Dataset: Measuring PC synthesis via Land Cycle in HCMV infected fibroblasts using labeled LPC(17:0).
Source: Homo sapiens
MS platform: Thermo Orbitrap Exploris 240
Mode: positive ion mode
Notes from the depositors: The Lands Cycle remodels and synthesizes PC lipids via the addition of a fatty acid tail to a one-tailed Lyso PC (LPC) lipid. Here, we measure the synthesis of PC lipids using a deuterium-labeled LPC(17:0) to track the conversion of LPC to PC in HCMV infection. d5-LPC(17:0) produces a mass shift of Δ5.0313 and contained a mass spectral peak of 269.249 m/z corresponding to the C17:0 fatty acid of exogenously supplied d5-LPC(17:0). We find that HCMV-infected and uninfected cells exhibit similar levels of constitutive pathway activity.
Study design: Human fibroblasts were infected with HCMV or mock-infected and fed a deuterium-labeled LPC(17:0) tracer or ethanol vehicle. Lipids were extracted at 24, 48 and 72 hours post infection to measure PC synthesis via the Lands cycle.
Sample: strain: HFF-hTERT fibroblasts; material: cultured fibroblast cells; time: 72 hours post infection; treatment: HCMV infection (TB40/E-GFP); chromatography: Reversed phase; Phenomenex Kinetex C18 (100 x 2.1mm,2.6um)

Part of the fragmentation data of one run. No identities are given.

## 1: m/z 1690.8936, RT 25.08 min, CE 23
peak_mz|int
173.8315|24.6
179.1651|29.2
191.8578|24.7
202.0782|100.0
381.2041|24.3
385.1797|25.5
421.2155|24.1
1516.4419|27.4
1680.5608|30.4

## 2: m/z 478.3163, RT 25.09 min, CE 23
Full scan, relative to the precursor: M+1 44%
peak_mz|int
128.0927|11.8
164.0113|12.5
202.0779|100.0
228.9666|20.3
344.9709|12.5
368.9268|13.2

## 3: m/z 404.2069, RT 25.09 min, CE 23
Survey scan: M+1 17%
peak_mz|int
88.9786|20.2
189.0614|16.0
194.8513|19.5
202.0778|100.0
227.7386|17.8

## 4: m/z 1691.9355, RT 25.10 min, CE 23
peak_mz|int
150.8152|24.3
163.6545|21.2
167.6540|25.1
168.5080|22.2
202.0782|100.0
226.1756|22.5
319.6832|21.7
497.5062|24.6
624.2291|25.6
1673.7025|22.1

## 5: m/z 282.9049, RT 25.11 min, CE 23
peak_mz|int
53.4644|85.3
54.1933|92.8
54.2737|100.0
54.4852|99.1
54.6453|99.1
83.2497|94.9
96.3276|99.0
102.7898|91.5
108.9928|86.8

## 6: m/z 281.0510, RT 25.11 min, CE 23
peak_mz|int
228.9660|100.0
262.0210|21.5
281.0507|53.1

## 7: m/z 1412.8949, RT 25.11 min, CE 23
peak_mz|int
279.2312|93.4
383.2760|92.9
445.1879|100.0
834.1460|87.3

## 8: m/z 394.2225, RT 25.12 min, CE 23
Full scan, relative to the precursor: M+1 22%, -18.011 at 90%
peak_mz|int
50.0494|71.2
114.1546|76.4
155.1868|75.4
253.0023|75.4
339.1004|82.1
367.9328|73.2
380.3714|100.0

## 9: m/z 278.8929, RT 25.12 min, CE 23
peak_mz|int
51.0130|100.0
95.9176|98.7

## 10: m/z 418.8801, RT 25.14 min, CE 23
peak_mz|int
114.9962|47.2
145.0822|49.1
202.0895|100.0
294.8583|43.2
410.2682|56.7

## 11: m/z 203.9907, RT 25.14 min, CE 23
peak_mz|int
47.9940|12.3
88.9781|15.9
203.9906|100.0

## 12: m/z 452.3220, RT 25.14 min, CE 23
peak_mz|int
52.0331|82.6
58.9551|100.0
104.1241|86.1
169.9190|70.8
177.9012|77.3

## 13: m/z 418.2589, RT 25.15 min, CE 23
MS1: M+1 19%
peak_mz|int
50.0750|57.6
61.9661|53.7
202.0895|100.0
258.2875|55.7
259.2799|60.2
317.3768|69.1

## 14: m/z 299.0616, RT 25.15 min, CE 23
peak_mz|int
76.0999|60.8
216.7712|61.0
225.1274|100.0
228.9648|63.5
248.0511|52.0
256.1874|58.0

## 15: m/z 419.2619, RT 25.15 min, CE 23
peak_mz|int
56.9996|25.7
107.1276|29.5
112.0610|31.7
166.1995|28.4
221.9253|28.7
228.9596|100.0
335.1056|30.8

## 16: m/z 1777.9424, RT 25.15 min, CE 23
peak_mz|int
158.8887|68.4
182.4630|76.0
202.0894|100.0
205.6456|55.8
250.8299|55.4
273.6083|52.8
339.0813|60.0
431.2024|57.2
444.3449|61.5
502.0800|67.1
680.9666|63.8
842.5221|58.1
1177.0300|78.8

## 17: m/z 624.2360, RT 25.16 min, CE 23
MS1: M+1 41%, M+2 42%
peak_mz|int
89.0157|67.7
168.8889|61.4
202.0896|100.0
228.9630|79.2
264.1628|70.5
400.8367|57.1
424.2527|58.8
614.5324|61.8

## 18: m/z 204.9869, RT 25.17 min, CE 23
peak_mz|int
50.9323|10.6
88.9780|16.3
94.0191|9.3
115.9124|9.9
145.8108|9.9
150.0996|10.0
202.0896|22.0
204.9870|100.0

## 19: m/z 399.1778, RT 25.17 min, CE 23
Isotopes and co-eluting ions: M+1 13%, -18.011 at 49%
peak_mz|int
121.0944|2.2
136.9118|2.6
152.9665|2.1
210.8436|2.2
228.9660|3.7
249.2804|2.2
399.1774|100.0

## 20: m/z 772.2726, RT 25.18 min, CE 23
peak_mz|int
80.9480|100.0
202.0894|85.4
213.9319|52.9
221.7885|48.2
228.9678|64.1
262.7129|66.3
289.8049|52.0
295.1044|50.1
319.1770|58.8
519.1552|56.1
529.8690|54.8

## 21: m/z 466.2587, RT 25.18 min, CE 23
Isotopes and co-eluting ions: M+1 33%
peak_mz|int
71.0337|84.9
88.8937|89.5
119.0204|96.2
130.0833|81.9
151.0534|79.8
174.9105|95.4
184.1894|100.0
209.0623|80.9
242.1271|86.4

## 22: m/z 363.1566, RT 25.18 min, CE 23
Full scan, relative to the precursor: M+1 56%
peak_mz|int
88.9485|19.0
201.1697|21.9
355.3949|20.2
363.1562|100.0

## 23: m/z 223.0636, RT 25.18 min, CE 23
peak_mz|int
52.8405|19.3
61.6397|18.9
67.8081|22.4
76.5716|20.6
77.1000|17.6
89.4686|18.4
136.4606|18.4
140.3096|21.1
223.0635|100.0

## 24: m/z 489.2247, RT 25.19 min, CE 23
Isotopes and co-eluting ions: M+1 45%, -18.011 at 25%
peak_mz|int
143.9770|6.7
173.1246|6.4
202.8354|5.9
228.9658|16.6
489.2247|100.0

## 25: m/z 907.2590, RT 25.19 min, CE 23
peak_mz|int
165.8912|65.8
189.1940|59.9
228.9610|100.0
228.9724|88.6
320.8185|81.8
429.0910|75.0
555.5325|74.8
562.5341|62.9
880.6951|70.8

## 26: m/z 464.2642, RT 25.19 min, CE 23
peak_mz|int
63.9869|67.9
229.2702|70.3
255.0900|85.0
265.1128|95.0
265.9424|73.6
396.9491|100.0
402.1500|75.6

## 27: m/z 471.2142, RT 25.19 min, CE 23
peak_mz|int
75.9907|14.5
97.1242|17.6
100.9866|14.5
165.8193|16.1
180.7868|17.5
228.9679|16.1
265.1963|17.4
275.7577|21.7
471.2145|100.0

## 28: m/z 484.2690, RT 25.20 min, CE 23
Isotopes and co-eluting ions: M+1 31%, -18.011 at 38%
peak_mz|int
61.9324|22.3
65.9829|27.0
103.0745|25.2
108.0933|26.0
193.1159|23.5
223.0372|25.1
228.9689|100.0
311.9879|29.4
348.9043|22.7
413.2866|33.8
484.2750|87.9

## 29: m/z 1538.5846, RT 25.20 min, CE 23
peak_mz|int
155.3541|19.9
185.9293|20.4
206.5883|23.8
228.9661|100.0
292.6482|20.9
442.7136|23.7
642.8594|23.1
815.5886|23.4
838.2620|24.3
871.2217|20.3
1010.2595|21.5
1015.0566|23.2

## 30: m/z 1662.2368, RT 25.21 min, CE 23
peak_mz|int
155.4050|53.4
178.5964|60.0
201.3297|50.5
228.9584|100.0
752.3909|56.2
816.1331|56.2
1272.9772|56.5

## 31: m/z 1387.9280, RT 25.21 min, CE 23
peak_mz|int
256.8906|76.4
501.6096|93.0
616.3680|87.0
645.4240|86.6
988.6524|80.9
1022.0240|82.3
1036.6217|88.6
1113.0261|100.0
1212.4037|92.1

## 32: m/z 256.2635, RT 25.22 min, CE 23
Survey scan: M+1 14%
peak_mz|int
256.2633|100.0

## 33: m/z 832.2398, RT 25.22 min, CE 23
peak_mz|int
93.0061|11.9
197.8044|11.2
202.0894|20.7
221.0850|17.8
239.0946|15.6
281.0516|14.8
299.0621|37.6
355.0704|100.0
356.0699|18.8
415.0385|22.0
429.0890|17.2

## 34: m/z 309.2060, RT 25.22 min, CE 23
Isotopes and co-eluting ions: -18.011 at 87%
peak_mz|int
52.3470|81.1
58.5792|71.5
63.0180|75.2
64.8691|78.4
83.3917|100.0
95.1924|86.0
121.5644|74.8
122.9540|77.8
125.4774|92.1
167.1324|81.2
175.3669|82.8
182.4378|83.0

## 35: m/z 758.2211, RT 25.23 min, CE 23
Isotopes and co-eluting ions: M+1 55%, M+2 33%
peak_mz|int
149.0450|13.2
167.0559|11.5
202.0893|10.5
221.0847|18.0
239.0955|22.2
281.0511|28.8
299.0616|100.0
341.0180|13.6
355.0696|37.9
359.0284|37.2
415.0359|47.7
429.0889|53.4
503.1063|54.1
758.2188|9.7

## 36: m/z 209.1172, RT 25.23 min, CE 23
peak_mz|int
135.0804|72.7
209.1173|100.0

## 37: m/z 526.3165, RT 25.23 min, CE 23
peak_mz|int
103.9147|56.5
191.8754|62.3
228.9695|100.0
341.2993|63.4
397.8711|69.4
423.5124|62.8

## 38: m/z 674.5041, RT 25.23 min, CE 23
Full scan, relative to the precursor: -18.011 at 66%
peak_mz|int
82.0349|100.0
133.0858|85.0
328.1943|78.4
443.0597|91.1
495.1619|88.3

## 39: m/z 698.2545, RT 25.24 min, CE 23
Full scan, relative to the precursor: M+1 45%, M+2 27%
peak_mz|int
103.9198|67.5
118.0772|64.1
221.0849|100.0
268.9226|62.4
376.4462|65.6
629.9324|68.9

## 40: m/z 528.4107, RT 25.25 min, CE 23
peak_mz|int
74.9859|75.1
88.9784|100.0
93.9824|76.6
101.9290|63.8
110.9706|73.5
142.8875|66.3
200.1926|65.0
231.0773|78.3
353.0591|82.5
481.2453|78.7
499.9560|69.9

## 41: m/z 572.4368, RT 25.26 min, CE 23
peak_mz|int
60.9072|75.0
61.9778|75.0
69.9205|83.3
90.0659|92.5
136.8628|97.6
142.9228|85.1
144.9394|76.5
220.2068|73.5
287.8416|100.0
481.3800|87.2
569.6237|81.4

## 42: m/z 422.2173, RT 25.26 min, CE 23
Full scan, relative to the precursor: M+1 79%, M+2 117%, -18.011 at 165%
peak_mz|int
50.9570|80.7
52.9187|77.7
58.9614|79.5
89.0059|84.7
102.0462|88.1
189.0054|88.4
217.1611|83.5
228.9664|100.0
318.8986|78.6

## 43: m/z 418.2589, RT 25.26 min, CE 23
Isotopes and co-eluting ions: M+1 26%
peak_mz|int
66.0412|100.0
71.0916|98.6
87.0861|98.5
98.9022|84.8
268.9162|95.4

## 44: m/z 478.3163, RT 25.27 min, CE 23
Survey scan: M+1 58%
peak_mz|int
89.1217|54.8
180.2346|46.0
202.0896|100.0
331.4049|51.3
366.0541|49.9

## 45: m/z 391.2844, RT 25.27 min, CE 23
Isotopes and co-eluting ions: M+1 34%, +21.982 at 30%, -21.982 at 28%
peak_mz|int
59.2408|81.5
64.5817|100.0
99.2779|91.7
122.5552|90.1
149.5667|97.5
154.9999|87.7
233.2411|89.9

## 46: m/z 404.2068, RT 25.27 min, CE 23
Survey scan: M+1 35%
peak_mz|int
88.9782|21.0
192.0202|18.9
228.9663|100.0
265.1867|17.6
313.1230|20.9
360.2059|17.8
376.1242|17.5

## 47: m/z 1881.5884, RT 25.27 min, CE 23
peak_mz|int
166.0490|68.6
171.5730|67.7
205.3120|66.7
262.2918|73.8
405.1886|77.6
422.8866|78.5
659.9333|68.1
1050.6854|77.1
1254.5070|76.4
1437.4398|100.0

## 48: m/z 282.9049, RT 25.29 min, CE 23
peak_mz|int
67.0523|79.0
98.9229|75.1
118.9907|85.7
187.0147|91.5
228.9659|100.0

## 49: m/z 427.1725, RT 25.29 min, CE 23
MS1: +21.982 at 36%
peak_mz|int
202.0895|40.8
228.9704|69.6
378.2986|20.7
383.1697|24.5
427.1729|100.0

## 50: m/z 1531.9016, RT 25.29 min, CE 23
peak_mz|int
173.5449|55.5
202.0896|100.0
320.3230|65.3
396.5253|57.2
492.4785|50.7
534.0645|55.2
555.0165|53.4

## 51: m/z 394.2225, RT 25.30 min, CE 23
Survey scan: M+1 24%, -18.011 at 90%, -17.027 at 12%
peak_mz|int
57.0756|74.5
58.9479|91.9
88.9783|86.0
111.9227|89.1
228.9666|100.0
288.2181|89.7
356.1314|87.1

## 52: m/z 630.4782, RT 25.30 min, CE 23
peak_mz|int
86.9230|20.4
153.9572|21.1
228.9692|100.0
391.2585|25.2
512.1960|21.4
528.0422|22.0
528.0974|20.6

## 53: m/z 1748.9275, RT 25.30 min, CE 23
peak_mz|int
151.2856|83.4
174.7372|80.8
183.9632|94.1
200.7217|84.0
200.8193|84.9
214.1056|93.6
325.1358|87.5
336.6122|87.7
394.8350|100.0
714.1585|92.1
878.9276|88.0
1158.9708|99.3

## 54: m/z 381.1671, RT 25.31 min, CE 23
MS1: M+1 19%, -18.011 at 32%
peak_mz|int
66.0554|4.9
73.0976|5.6
83.0638|6.5
88.9782|5.5
131.0136|5.1
157.0261|4.5
202.0895|10.4
242.9753|4.7
250.1703|5.6
360.9303|5.4
381.1669|100.0

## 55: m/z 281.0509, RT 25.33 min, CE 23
peak_mz|int
60.0058|16.9
62.9429|21.5
202.0772|100.0
236.7491|16.8
281.0515|57.0

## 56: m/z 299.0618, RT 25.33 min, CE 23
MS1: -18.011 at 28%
peak_mz|int
63.0209|19.1
120.1462|21.9
180.9382|18.8
202.0776|100.0
225.1280|34.9
225.2479|18.3
230.0349|18.6
299.0637|18.7

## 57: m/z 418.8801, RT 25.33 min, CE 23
peak_mz|int
56.9362|13.4
58.9288|13.9
63.9481|14.1
78.0231|14.3
80.9743|14.4
202.0779|100.0
260.2405|14.1
355.3743|14.5

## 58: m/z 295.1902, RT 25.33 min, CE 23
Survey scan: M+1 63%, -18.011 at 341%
peak_mz|int
66.3708|14.8
72.8804|14.9
82.3682|18.0
93.5585|16.1
110.5176|14.8
118.6627|20.4
182.8330|16.6
202.0776|100.0
231.3420|18.0

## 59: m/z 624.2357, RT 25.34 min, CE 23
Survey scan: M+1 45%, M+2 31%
peak_mz|int
66.5417|18.3
88.9783|16.6
157.2544|17.9
193.7313|18.0
202.0777|100.0
283.5585|17.4
347.5466|18.7
388.1127|20.6

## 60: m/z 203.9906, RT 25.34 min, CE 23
peak_mz|int
61.8923|16.5
202.0779|96.8
203.9911|100.0
